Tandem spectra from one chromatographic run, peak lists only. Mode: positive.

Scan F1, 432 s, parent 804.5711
Peak m/z	Intensity
115.0740	15
117.0898	25
133.0850	60
166.1261	21
175.1315	23
177.1100	61
221.1363	42
233.0654	18
233.1815	15
265.1618	14
266.1674	15
276.1524	12
278.1743	20
285.2756	13
309.1883	35
330.3009	14
353.2158	27
463.2574	18
698.6459	13
787.5730	100
788.5806	57
789.5773	19

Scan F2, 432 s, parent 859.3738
Peak m/z	Intensity
99.0794	19
105.0316	42
115.0741	43
123.0430	22
124.0786	21
133.0858	51
146.0893	19
177.0880	100
178.0915	21
183.0991	22
315.1787	30
316.1807	29
377.1928	26
378.2006	24
483.2189	38
537.2625	26
545.2326	39
737.3790	33
745.3389	46
746.3453	19
855.4558	28
856.4618	28

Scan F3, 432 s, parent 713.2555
Peak m/z	Intensity
108.0851	10
115.0770	4
117.0892	10
131.0678	4
133.0853	16
134.0871	4
146.0922	5
175.0967	5
177.0877	11
177.1097	9
195.1503	4
210.1092	5
221.1375	9
233.1696	6
252.1434	5
265.1601	5
309.1898	5
337.1022	100
338.1057	21
353.2211	5
367.1395	6
415.2507	4

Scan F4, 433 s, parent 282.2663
Peak m/z	Intensity
100.0742	16
109.0997	16
111.1155	25
114.0896	22
121.0989	21
125.0940	27
125.1302	14
128.1042	16
135.1151	31
137.1323	14
139.1094	15
149.1301	20
163.1461	19
170.1518	18
177.1609	22
191.1761	19
195.1733	14
198.1840	31
247.2403	93
248.2433	18
265.2503	100
266.2535	15

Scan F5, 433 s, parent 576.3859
Peak m/z	Intensity
101.0582	17
111.0424	37
129.0519	32
201.1092	19
215.1256	48
255.1932	22
287.1808	25
327.2505	20
341.2667	100
342.2689	33
343.1729	19
359.2768	22
415.2303	48
416.2290	17
469.3154	26
473.3078	12
487.3211	94
488.3284	19
541.3720	30
542.3786	15
559.3812	59
560.3824	13

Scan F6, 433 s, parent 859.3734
Peak m/z	Intensity
101.0562	41
105.0313	72
115.0744	35
117.0884	46
133.0835	100
134.0909	52
175.1303	68
177.0870	81
178.0953	40
195.1472	34
215.1704	44
233.1722	47
243.1488	53
265.1609	41
287.1758	52
315.1820	61
346.1909	34
377.1879	35
423.1945	42
537.2689	42
746.3477	41
855.4443	47

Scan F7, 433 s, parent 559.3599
Peak m/z	Intensity
101.0570	13
111.0435	35
129.0515	25
201.1111	7
215.1266	38
216.1318	11
255.1947	25
282.2741	10
287.1816	25
313.2324	8
327.2483	15
341.2664	100
342.2684	57
345.2616	7
359.2707	10
401.2159	11
415.2318	26
416.2325	11
527.3471	7
539.3538	7
541.3751	15
557.3550	19

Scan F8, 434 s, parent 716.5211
Peak m/z	Intensity
105.0322	25
108.0840	8
117.0884	12
133.0836	31
168.1075	9
175.1321	11
177.0889	63
178.0905	10
190.1203	14
221.1341	14
243.1460	13
265.1613	14
285.2713	11
337.1025	100
338.1024	38
353.2121	9
377.1902	12
503.2984	10
505.2401	11
699.5233	53
700.5268	18
701.5220	12

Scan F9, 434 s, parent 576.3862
Peak m/z	Intensity
101.0583	29
111.0420	25
129.0532	21
201.1105	22
215.1257	36
273.1658	31
273.2134	18
287.1855	22
327.2509	16
329.1624	20
337.1016	16
341.2648	100
342.2741	26
359.2755	22
365.1313	18
415.2282	40
416.2308	16
473.3049	15
487.3232	26
541.3676	49
559.3831	74
560.3875	20

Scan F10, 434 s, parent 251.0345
Peak m/z	Intensity
101.0142	34
110.0352	34
128.0549	30
152.0618	28
153.0651	53
167.0695	28
175.0101	29
210.1216	24
215.0232	39
215.0436	27
217.1537	27
231.1418	29
233.0369	100
234.0405	32
249.1365	24

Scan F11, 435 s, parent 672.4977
Peak m/z	Intensity
105.0338	9
108.0835	11
117.0895	10
124.0779	18
133.0829	24
175.1333	16
177.1102	40
199.1280	9
221.1376	18
265.1607	12
285.2786	14
287.2934	9
294.6969	8
309.1876	15
311.1947	9
329.2977	13
343.1496	10
353.2091	11
459.2736	11
655.4952	100
656.4949	35
657.5007	9

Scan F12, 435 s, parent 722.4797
Peak m/z	Intensity
102.0679	41
105.0320	47
106.0354	30
115.0730	54
117.0868	44
124.0787	96
133.0844	100
134.0874	33
155.0982	35
166.1243	32
175.1311	100
177.1078	72
199.1215	73
219.1177	32
221.1341	63
233.1727	40
243.1528	36
325.1845	39
337.1020	48
381.1077	40
719.3005	59
719.5582	44

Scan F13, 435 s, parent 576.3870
Peak m/z	Intensity
101.0580	26
111.0419	35
129.0516	24
201.1113	20
215.1273	29
255.1917	23
273.1681	61
287.1837	19
327.2502	24
337.0973	22
341.2662	73
342.2733	24
345.2588	24
359.2765	16
401.2145	26
415.2299	46
473.3055	22
487.3233	29
541.3701	62
542.3692	25
559.3832	100
560.3837	23

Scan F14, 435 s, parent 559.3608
Peak m/z	Intensity
101.0595	14
111.0432	44
129.0538	47
147.0650	13
183.1020	18
201.1116	46
215.1260	42
255.1929	30
273.1666	55
287.1826	25
327.2513	26
328.2513	15
329.1549	16
341.2662	100
342.2679	27
359.2710	18
401.2129	51
415.2306	69
416.2324	25
487.3307	18
541.3691	73
542.3751	25

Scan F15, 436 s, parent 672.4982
Peak m/z	Intensity
117.0897	8
133.0837	35
134.0887	5
146.0915	6
155.0983	5
168.1039	6
175.1305	5
177.1089	24
221.1356	15
265.1606	8
285.2773	16
286.2727	5
309.1887	15
327.1962	5
329.3011	10
353.2166	5
373.3239	5
397.2409	7
459.2808	13
655.4960	100
656.4977	27
657.5022	9

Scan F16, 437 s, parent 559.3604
Peak m/z	Intensity
101.0571	10
111.0427	12
129.0527	13
177.0872	10
201.1109	17
215.1235	11
219.1239	7
255.1906	11
269.2074	7
273.1671	60
274.1748	10
287.1832	7
327.2508	12
328.2545	7
341.2642	100
342.2637	17
343.2776	8
401.2146	34
402.2157	18
415.2308	19
541.3674	31
542.3757	7

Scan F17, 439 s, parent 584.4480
Peak m/z	Intensity
117.0914	4
133.0839	20
177.1104	14
197.2289	3
221.1373	12
265.1618	4
266.1640	3
283.1764	4
285.2756	19
286.2795	4
309.1883	4
329.3010	15
330.3060	4
353.2163	3
371.2253	24
373.3225	3
479.3946	4
567.4437	100
568.4491	42
569.4530	7
581.3627	45
582.3657	42

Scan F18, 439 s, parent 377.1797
Peak m/z	Intensity
103.0728	3
105.0322	46
106.0356	4
121.0596	3
123.0404	6
129.0517	9
144.9693	3
165.0004	3
165.0893	3
177.0883	100
178.0928	20
179.0898	5
183.1000	12
187.0374	3
201.1107	13
250.0835	9
251.0449	32
252.0448	4
255.1535	4
256.0923	3
289.9789	3
375.2071	6

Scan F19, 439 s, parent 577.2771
Peak m/z	Intensity
101.0582	20
105.0322	21
111.0417	38
112.0459	9
177.0887	100
178.0924	9
201.1106	21
269.2094	9
273.1676	45
327.2497	14
341.2668	70
342.2693	24
359.2738	14
377.1969	12
401.2150	35
402.2129	12
415.2270	15
416.2339	11
541.3697	41
542.3742	13
559.3790	38
560.3836	11

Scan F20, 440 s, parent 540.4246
Peak m/z	Intensity
117.0887	3
125.1328	2
133.0840	13
177.1094	12
195.1177	2
197.2214	3
221.1357	7
241.2521	3
265.1631	4
283.1736	2
285.2781	16
286.2773	4
309.1901	2
327.1997	21
329.3023	11
330.3025	4
369.1458	3
435.3698	2
479.3924	4
523.4186	100
524.4221	33
525.4235	6

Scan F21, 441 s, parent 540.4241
Peak m/z	Intensity
105.0311	3
111.1139	3
117.0895	5
133.0844	17
177.1100	18
221.1379	11
222.1346	4
239.1522	4
241.2506	8
265.1629	5
266.1705	3
285.2762	5
309.1851	3
327.1998	10
328.2037	6
329.3021	9
415.2261	4
479.4012	5
480.3991	5
523.4172	100
524.4208	42
525.4260	11

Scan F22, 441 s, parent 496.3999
Peak m/z	Intensity
133.0845	16
177.0897	5
177.1094	13
197.2239	5
221.1356	6
239.1435	2
265.1612	2
283.1724	21
284.1760	2
285.2754	14
286.2767	2
329.3001	3
435.3658	4
479.3920	100
480.3943	24
481.3930	7
482.3893	3

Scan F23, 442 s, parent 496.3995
Peak m/z	Intensity
101.0622	3
105.0315	3
133.0845	18
177.0909	10
177.1100	13
195.1194	3
221.0501	3
221.1361	3
239.1458	3
265.1628	6
266.1670	4
283.1727	27
285.2733	21
286.2786	4
299.1713	3
329.3026	7
377.1929	4
436.3708	4
437.3330	3
479.3915	100
480.3935	43
481.3926	9

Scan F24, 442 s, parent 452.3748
Peak m/z	Intensity
133.0843	17
177.1106	14
195.1126	2
197.2238	3
221.1358	3
239.1471	36
240.1505	4
241.2510	4
251.0444	6
259.2381	3
273.0287	5
285.2753	8
286.2794	4
329.3020	4
349.3183	2
391.3361	2
413.1848	9
414.1824	4
435.3662	100
436.3679	27
437.3691	8

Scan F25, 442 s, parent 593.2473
Peak m/z	Intensity
105.0323	36
124.0794	36
133.1028	33
139.1145	38
177.0907	100
188.1047	41
199.1306	38
213.1586	32
255.2340	37
264.8355	33
287.1858	62
311.9248	38
312.2198	38
329.1873	34
335.1769	41
362.1913	32
373.3086	33
385.4678	36
394.2137	37
396.2017	37
588.5500	33
590.4155	33

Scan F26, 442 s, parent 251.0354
Peak m/z	Intensity
105.0683	14
107.0361	13
113.0102	15
117.0680	15
125.0957	15
138.9912	15
152.0593	100
153.0637	58
155.0612	13
168.0554	15
170.0638	16
175.0174	35
181.0686	15
194.9751	15
211.1488	15
215.0237	16
221.1743	14
231.2139	31
233.0348	34
234.0372	18

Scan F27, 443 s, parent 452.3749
Peak m/z	Intensity
127.1443	5
133.0833	14
151.0979	5
177.1112	22
189.1588	5
197.2236	5
221.1398	8
239.1468	44
240.1473	8
241.2495	8
251.0440	25
252.0469	7
259.2352	13
273.0269	26
285.2762	10
329.3040	6
365.1399	5
413.1804	48
414.1863	14
435.3650	100
436.3665	36
437.3721	8

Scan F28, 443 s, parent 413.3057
Peak m/z	Intensity
124.0484	2
133.0845	3
149.1303	3
153.0532	3
159.1146	3
168.9921	2
171.0627	4
173.9672	2
177.0893	11
187.9984	3
195.1261	2
197.1228	3
227.1277	5
264.2697	2
265.1430	4
272.9499	3
273.0261	100
274.0304	16
275.0348	3
283.1852	5
291.0374	4
349.1066	3

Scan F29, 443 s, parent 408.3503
Peak m/z	Intensity
133.0830	10
152.0605	4
153.0665	5
175.0132	4
177.1080	7
195.1202	21
215.0229	3
233.0344	2
251.0444	100
252.0487	10
285.2772	5
391.3400	55
392.3419	13
393.3450	4

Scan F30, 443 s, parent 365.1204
Peak m/z	Intensity
105.0319	4
127.1441	6
133.0827	24
134.0847	4
151.0945	100
152.0971	6
165.0839	5
194.1238	4
197.2255	6
213.2195	4
241.2613	4
243.0988	9
264.1404	4
268.9997	4
286.2793	6
287.2936	4
303.2983	4
343.0189	4
347.3121	35
348.3150	13
363.1758	5
363.2175	4

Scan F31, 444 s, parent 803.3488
Peak m/z	Intensity
133.0833	2
251.0434	14
252.0476	7
273.0270	10
391.2018	4
392.2018	4
413.1834	100
414.1860	25
415.1875	5
431.1925	3
799.3870	2
800.3876	3

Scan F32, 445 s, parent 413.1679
Peak m/z	Intensity
178.0890	3
253.0480	3
254.0529	3
273.0259	100
274.0301	15
275.0311	3
291.0364	5
395.3712	2

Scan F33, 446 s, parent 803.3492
Peak m/z	Intensity
251.0449	12
252.0482	6
273.0261	5
391.2011	3
392.2041	3
413.1836	100
414.1864	20
415.1891	3
431.1924	2

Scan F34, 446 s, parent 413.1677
Peak m/z	Intensity
177.0910	4
227.1268	3
252.0447	6
253.0488	4
273.0263	100
274.0295	17
291.0375	5

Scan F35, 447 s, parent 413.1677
Peak m/z	Intensity
227.1252	3
252.0485	3
253.0516	5
273.0269	100
274.0285	11
275.0317	3
291.0359	4

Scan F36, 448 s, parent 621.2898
Peak m/z	Intensity
105.0313	78
106.0313	39
111.0469	52
123.0421	56
177.0907	62
178.0926	32
183.0937	26
186.1140	25
188.0938	24
233.0772	49
234.0784	25
251.0512	42
279.1997	25
314.8565	25
363.9869	27
366.7154	25
378.1334	25
378.1980	38
379.2007	27
399.1736	59
417.1866	100
602.3472	25

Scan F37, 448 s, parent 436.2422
Peak m/z	Intensity
109.1008	5
136.9962	8
152.0580	7
153.0676	5
155.0086	22
167.0335	5
201.1218	4
230.9726	5
232.1283	5
233.0329	11
251.0444	100
252.0504	24
253.0502	9
266.9817	4
269.0540	8
295.1645	7
324.8907	4
343.0225	4
391.1992	5
397.2074	5
415.2222	6
421.3579	4

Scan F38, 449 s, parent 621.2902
Peak m/z	Intensity
97.0966	13
105.0327	100
111.0413	25
117.0896	12
123.0394	20
124.0794	13
144.0730	15
177.0897	81
178.0952	54
185.0929	13
188.1047	13
199.1278	14
233.0781	29
251.0443	24
255.1450	13
321.9410	14
377.1945	27
395.0345	13
399.1716	31
417.1835	49
605.2639	13
618.2846	21

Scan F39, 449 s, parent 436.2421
Peak m/z	Intensity
136.9965	18
152.0620	13
153.0665	7
155.0061	17
156.0705	4
175.0159	9
215.0243	7
233.0342	5
235.0393	5
241.1964	4
251.0446	100
252.0469	21
253.0491	11
255.1908	6
262.1344	4
269.0470	4
270.0637	4
295.1677	19
298.1828	5
330.1150	4
380.1852	4
391.2096	7

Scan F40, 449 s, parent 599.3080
Peak m/z	Intensity
105.0326	18
111.0435	3
137.0375	4
137.0935	4
141.1149	3
177.0886	35
178.0937	4
183.1015	6
251.0500	3
265.0805	13
266.0835	3
337.1359	4
377.1926	100
378.1973	25
379.2022	4
405.2403	7
464.1929	3
477.2948	7
478.2944	4
595.3765	4
596.3862	22
597.3906	6

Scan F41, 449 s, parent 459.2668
Peak m/z	Intensity
109.0256	5
145.1195	47
150.1299	5
151.0032	5
172.1129	5
175.0129	12
199.0191	12
201.0269	8
228.0060	5
246.0186	7
263.0673	14
281.2632	5
281.9605	5
299.9765	5
319.1294	100
320.1307	21
321.1318	11
385.2298	5
398.1709	5
416.1881	6
457.2997	8
457.3473	13

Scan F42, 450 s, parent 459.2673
Peak m/z	Intensity
105.0665	3
134.0587	3
145.1196	26
157.0033	3
175.0138	17
199.0296	4
201.0268	8
228.0160	3
251.0451	6
263.0649	4
307.9650	4
319.1281	100
320.1286	15
329.1640	4
329.2955	3
332.9386	4
364.3095	3
415.1911	6
416.1919	4
423.3561	3
457.2916	6
457.3461	8

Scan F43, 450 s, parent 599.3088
Peak m/z	Intensity
101.0578	4
105.0314	20
106.0344	4
111.0409	9
123.0425	4
177.0893	59
178.0941	5
183.0984	6
201.1098	13
265.0809	10
273.1653	6
328.1856	9
328.6859	6
377.1927	100
378.1966	16
379.1992	5
401.2144	10
405.2404	7
428.2368	9
477.2938	4
596.3857	5
597.3851	4

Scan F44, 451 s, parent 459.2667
Peak m/z	Intensity
145.1204	91
146.1244	8
175.0135	47
201.0308	11
230.0027	5
245.0527	6
251.0407	6
261.0058	6
263.0627	20
297.2213	9
306.0154	5
307.9700	6
319.1273	100
320.1316	14
321.1284	6
343.2178	5
385.0347	5
404.9438	6
415.1919	6
457.2438	12
457.2991	15
457.3469	12

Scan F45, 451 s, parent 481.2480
Peak m/z	Intensity
176.1030	26
200.0378	21
211.0709	28
218.1187	23
234.1045	23
246.1402	23
291.1481	23
298.9719	24
309.9665	33
317.0441	30
320.1279	23
341.1089	100
342.1179	26
387.2147	30
391.1643	22
392.1794	24
413.1763	36
432.4076	22
444.3836	22
461.2995	39
466.3884	78
467.3939	22

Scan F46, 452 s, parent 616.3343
Peak m/z	Intensity
105.0314	28
111.0436	5
123.0409	5
133.0837	4
168.1041	4
177.0887	32
178.0928	11
183.0987	4
201.1055	6
225.1033	5
265.0827	9
291.2159	4
295.1980	4
343.3982	4
377.1940	100
378.1967	29
379.1925	5
405.2347	9
406.3091	4
417.1771	4
599.3321	15
600.3306	5

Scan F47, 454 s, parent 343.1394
Peak m/z	Intensity
105.0324	33
106.0368	4
109.0654	3
109.0987	3
147.0954	3
163.0738	100
164.0748	13
165.0785	8
171.0789	4
175.9526	4
191.0693	4
211.8398	3
291.1947	4
291.2904	3
305.2332	4
309.0660	3
323.0441	3
323.2693	4
327.0777	3
341.2705	3

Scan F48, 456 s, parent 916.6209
Peak m/z	Intensity
117.0899	34
135.0779	25
166.1242	19
175.1310	17
177.1100	24
205.1426	21
229.9225	19
251.0443	22
259.9403	17
265.1618	24
291.0728	23
291.2115	17
309.2776	67
321.9309	57
341.1066	21
341.9354	17
453.9451	21
457.2517	16
481.2642	37
565.9650	44
677.9743	100
789.9883	81

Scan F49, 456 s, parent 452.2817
Peak m/z	Intensity
105.0326	16
111.0423	2
123.0425	2
129.0524	8
177.0895	100
178.0923	12
241.1758	2
313.2349	10
314.2371	2
413.1814	3
435.2696	2

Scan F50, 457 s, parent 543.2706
Peak m/z	Intensity
107.0493	11
124.0749	10
135.0792	21
142.1109	11
145.1212	38
177.0873	25
178.0912	13
199.1684	15
200.1715	13
251.2317	11
291.0732	34
385.1167	86
386.1235	69
387.2088	22
439.3131	18
478.3533	11
507.4940	25
510.2634	11
513.8174	12
525.2718	18
527.3690	100
528.3718	28

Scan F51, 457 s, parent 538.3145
Peak m/z	Intensity
105.0320	20
117.0960	3
123.0394	6
135.0770	6
176.9244	4
177.0889	68
178.0896	10
199.1666	100
200.1684	18
201.1726	3
268.1850	3
289.2513	3
377.1945	26
378.1997	4
384.6523	3
385.1130	10
399.2703	11
400.2779	4
401.2991	3
457.2443	6
521.3058	4
536.1988	5

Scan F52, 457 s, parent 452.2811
Peak m/z	Intensity
101.0572	3
105.0315	19
111.0432	3
123.0421	5
129.0532	11
148.0664	2
149.0220	2
152.0654	2
175.0138	3
177.0889	100
178.0920	12
179.0957	2
241.1775	4
242.1793	2
251.0439	8
252.0455	2
313.2341	9
314.2342	3
413.1826	25
414.1870	2
435.2706	2

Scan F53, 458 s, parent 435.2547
Peak m/z	Intensity
101.0585	5
105.0319	26
111.0427	13
129.0513	11
153.0686	5
176.0502	5
176.8504	6
177.0888	100
178.0911	21
195.0694	6
201.1068	8
225.1749	5
251.0440	34
252.0475	9
295.1648	6
296.1664	6
310.1554	8
313.2328	19
331.1886	6
356.1889	8
372.2120	5
391.1964	7

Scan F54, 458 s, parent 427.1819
Peak m/z	Intensity
95.0834	4
116.0827	4
143.1052	5
145.0985	5
161.0624	4
171.1154	7
213.1498	4
215.1777	4
219.2006	4
222.1095	4
241.1038	4
243.1766	4
253.0486	5
255.1926	4
273.0274	100
274.0309	17
291.0328	7
296.2314	4
331.2176	6
359.2121	6
386.2879	4
425.2798	14

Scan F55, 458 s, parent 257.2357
Peak m/z	Intensity
95.0851	32
103.0723	100
107.0854	26
109.1049	23
111.0762	21
115.0794	21
117.0888	62
121.0967	37
123.0429	23
123.1163	21
125.0940	75
145.1219	57
149.1230	24
150.1323	23
153.1292	22
159.1352	76
181.1530	26
187.1671	27
191.1876	29
201.1821	45
219.1910	41
237.2164	38

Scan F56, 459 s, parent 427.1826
Peak m/z	Intensity
119.0834	4
126.9885	4
131.0829	4
132.0498	4
137.1331	4
141.1243	4
175.1492	5
191.1133	4
203.1740	6
233.1290	4
253.0525	4
257.2389	7
273.0257	100
273.0844	7
274.0297	14
291.0347	6
303.2470	4
307.2644	6
331.2108	5
403.0934	4
425.2794	6
425.3847	5

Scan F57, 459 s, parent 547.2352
Peak m/z	Intensity
98.9844	14
112.0861	26
141.1124	90
145.1216	57
151.0716	17
155.0959	14
161.0614	31
177.0907	12
185.1124	23
225.0710	16
228.1321	13
243.0807	16
265.0750	32
355.1990	16
383.2575	34
387.2146	24
407.1033	20
409.2077	13
527.3678	100
528.3732	49
529.3719	16
545.3540	17

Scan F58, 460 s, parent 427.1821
Peak m/z	Intensity
95.1134	12
133.1494	13
141.1689	12
143.1176	11
143.1519	13
145.1443	11
173.2028	10
175.0650	11
176.2061	11
207.1833	13
222.1805	33
233.1418	14
243.1789	11
252.1295	17
273.1109	100
274.1179	27
275.1215	14
301.3712	11
306.2616	12
307.3539	21
411.4961	11
425.4186	19

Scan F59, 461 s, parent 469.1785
Peak m/z	Intensity
105.0971	100
123.1218	16
175.1210	18
177.1997	92
178.2072	25
183.2151	22
239.2040	17
241.2260	17
257.2315	48
273.1978	14
275.2492	37
276.2502	16
345.3204	16
361.3217	33
379.3432	74
385.3544	23
427.4670	38
428.4743	28
439.4392	32
449.6619	21
450.6710	18
466.7014	15

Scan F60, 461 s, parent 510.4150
Peak m/z	Intensity
105.0975	13
123.1183	5
133.1686	24
166.2173	5
177.1985	11
177.2209	12
178.2077	5
202.2489	5
221.2757	9
248.2849	7
266.2929	4
283.3519	18
370.2078	6
373.3184	5
449.6603	6
450.0569	4
474.7086	5
479.6917	5
489.6654	4
493.7193	100
494.7218	27
495.7281	7

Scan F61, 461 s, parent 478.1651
Peak m/z	Intensity
105.0975	29
106.1017	12
111.1143	8
123.1201	15
124.1223	8
177.2017	100
178.2059	23
183.2156	6
184.2171	10
201.2384	8
207.1228	7
223.1461	8
233.1335	7
239.1509	8
241.1913	7
293.2262	8
307.2118	9
347.4154	7
377.4338	16
379.3213	9
399.3214	8
461.8025	9

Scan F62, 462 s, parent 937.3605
Peak m/z	Intensity
124.1600	34
133.1675	100
141.1805	34
168.2104	29
194.2409	29
221.2756	48
223.7676	30
233.2612	33
243.3024	45
273.8525	38
277.2737	37
363.2006	33
375.9662	34
384.3690	35
397.4864	37
441.8173	39
442.3232	35
453.2185	30
651.8568	30
801.3102	33
935.4710	37
935.5440	35

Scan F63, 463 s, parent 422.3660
Peak m/z	Intensity
133.1261	8
151.0958	2
152.1059	3
153.1168	5
171.1912	5
175.0661	2
177.1651	10
177.2000	2
195.1822	23
196.1845	4
204.1691	3
215.0893	2
222.1794	13
240.1956	2
251.1240	100
252.1281	20
269.1379	6
296.2751	2
307.3522	2
405.3464	4
405.4843	44
406.4869	12

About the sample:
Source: Homo sapiens
Instrument: maXis
Study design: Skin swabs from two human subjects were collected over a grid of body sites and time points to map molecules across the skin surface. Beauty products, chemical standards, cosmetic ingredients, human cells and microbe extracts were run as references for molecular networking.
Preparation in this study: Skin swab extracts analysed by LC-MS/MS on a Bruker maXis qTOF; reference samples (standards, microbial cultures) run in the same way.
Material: skin swab
Study: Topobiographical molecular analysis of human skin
